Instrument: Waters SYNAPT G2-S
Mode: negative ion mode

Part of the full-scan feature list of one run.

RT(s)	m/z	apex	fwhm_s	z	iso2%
661	883.531	5.8e4	57	1	-
661	885.546	3.9e4	84	-	-
661	887.561	3.1e4	78	1	-
661	839.484	1.6e4	24	1	15
661	831.592	1.1e4	178	-	-
661	862.551	7.2e3	93	-	-
664	778.557	2.9e3	99	1	38
665	889.569	4.1e3	78	-	-
666	480.309	4.2e5	5	1	3
666	580.234	5.4e4	5	1	8
666	277.217	1.1e4	3	-	-
666	548.296	3.3e3	5	-	-
667	283.264	1.0e4	5	1	-
672	805.576	1.1e4	181	1	8
672	776.546	1.0e4	37	1	-
672	744.551	7.8e3	175	1	-
672	770.567	7.2e3	72	1	16
672	736.518	5.6e3	22	1	-
672	834.522	4.1e3	50	-	-
672	863.557	3.6e3	79	-	-
672	311.295	3.5e3	8	1	-
672	913.578	3.3e3	74	-	-
673	568.361	5.1e4	6	1	5
673	508.340	3.1e4	6	1	5
673	832.510	4.0e3	39	-	-
675	271.228	7.5e3	4	-	-
675	836.536	7.4e3	77	1	-
675	719.466	4.2e3	25	1	10
675	719.521	2.9e3	27	-	-
676	327.232	4.7e5	4	1	2
676	283.243	5.5e4	4	1	-
676	806.495	4.1e4	36	1	12
676	714.506	3.4e4	38	1	28
676	740.521	2.8e4	29	1	-
676	786.525	1.3e4	37	1	-
676	745.500	1.0e4	31	-	-
676	819.516	9.6e3	35	1	-
676	812.541	9.0e3	33	1	22
676	479.319	8.9e3	25	1	-
676	804.516	7.9e3	38	1	-
